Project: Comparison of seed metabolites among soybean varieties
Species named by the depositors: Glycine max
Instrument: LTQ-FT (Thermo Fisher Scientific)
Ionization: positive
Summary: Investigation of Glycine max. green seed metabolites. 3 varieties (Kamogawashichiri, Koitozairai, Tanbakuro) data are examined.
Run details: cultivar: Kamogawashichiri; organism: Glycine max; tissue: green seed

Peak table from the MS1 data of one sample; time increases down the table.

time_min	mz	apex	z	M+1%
32.74	1069.593	3.4e4	-	-
32.74	1072.567	1.9e4	1	29
32.74	1069.654	1.1e4	1	56
32.81	923.499	5.4e4	1	58
32.85	534.782	1.0e4	-	-
32.89	1069.557	3.2e5	1	57
32.89	1070.629	1.9e4	1	26
32.89	534.762	1.4e4	2	48
32.89	534.771	9.2e3	2	56
32.92	1101.696	1.8e4	-	-
32.92	380.032	1.0e4	1	20
32.99	1085.554	1.5e4	1	70
33.07	1055.544	7.9e3	1	56
33.11	911.501	1.2e4	1	45
33.15	810.917	1.3e4	1	17
33.15	1357.645	1.1e4	1	75
33.15	679.326	1.1e4	2	93
33.24	235.180	1.5e4	-	-
33.33	810.415	1.4e4	-	-
33.37	1155.561	3.6e4	1	65
33.50	785.154	2.1e4	-	-
33.50	773.348	9.4e3	-	-
33.50	773.149	7.5e3	-	-
33.55	784.953	2.6e4	-	-
33.55	980.439	2.1e4	1	42
33.55	785.554	9.1e3	-	-
33.59	1069.559	3.5e4	1	57
33.59	980.189	1.3e4	2	191
33.68	677.375	1.4e4	1	34
33.68	380.032	9.9e3	-	-
33.68	694.401	8.2e3	-	-
33.73	1040.550	6.8e4	1	29
33.73	266.232	7.3e3	-	-
33.77	893.490	2.7e4	1	45
33.77	1039.612	1.4e4	1	56
33.77	1039.500	1.4e4	1	62
33.77	743.438	8.3e3	1	51
33.77	404.207	7.3e3	-	-
33.82	1039.574	2.2e4	1	88
33.82	1039.404	1.8e4	1	65
33.82	1039.442	1.6e4	1	66
33.82	1040.072	1.3e4	2	153
33.82	761.448	7.8e3	1	66
33.82	519.757	7.5e3	2	52
33.86	1039.546	1.2e5	-	-
33.86	1040.049	4.0e4	1	31
33.86	1039.476	2.0e4	1	61
34.03	980.189	1.9e4	-	-
34.11	784.953	4.3e4	-	-
34.11	609.281	3.2e4	-	-
34.11	785.354	2.2e4	-	-
34.11	235.180	1.5e4	-	-
34.15	784.753	5.4e4	-	-
34.15	980.690	3.9e4	1	23
34.15	784.712	7.7e3	-	-
34.19	785.154	3.6e4	-	-
34.19	980.440	3.3e4	-	-
34.19	784.352	2.1e4	-	-
34.19	966.684	1.9e4	-	-
34.19	1115.565	1.2e4	1	50
34.19	1030.720	7.6e3	-	-
34.19	967.185	7.1e3	-	-
34.23	966.935	1.3e4	-	-
34.26	784.553	4.5e4	-	-
34.26	235.180	1.6e4	-	-
34.26	784.576	7.5e3	-	-
34.30	981.441	1.8e4	-	-
34.34	893.491	4.8e4	1	45
34.34	893.993	2.3e4	2	92
34.34	773.949	9.4e3	-	-
34.34	761.449	8.7e3	1	64
34.43	966.434	2.1e4	-	-
34.47	980.940	3.7e4	-	-
34.47	966.184	1.8e4	-	-
34.47	785.554	1.2e4	-	-
34.51	981.191	3.0e4	-	-
34.51	773.148	2.1e4	-	-
34.54	965.933	1.1e4	-	-
34.54	772.947	8.5e3	-	-
34.61	380.032	8.9e3	-	-
34.68	923.478	7.9e4	1	46
34.68	307.835	9.7e3	3	43
34.71	923.501	7.0e5	1	54
34.71	923.530	1.1e5	1	45
34.71	461.752	3.3e4	2	42
34.71	461.744	3.1e4	2	45
34.71	461.737	3.0e4	2	47
34.71	461.766	1.6e4	2	41
34.71	1384.749	7.7e3	2	155
34.84	1009.503	1.8e4	1	55
34.84	380.032	8.6e3	1	25
34.91	235.180	1.6e4	-	-
34.95	773.549	1.9e4	-	-
34.95	773.148	1.7e4	1	28
34.95	773.949	1.2e4	-	-
34.99	980.189	1.4e4	-	-
35.07	476.277	8.5e3	1	29
35.11	966.183	2.0e4	-	-
35.19	714.552	3.0e4	-	-
35.19	965.933	1.2e4	2	174
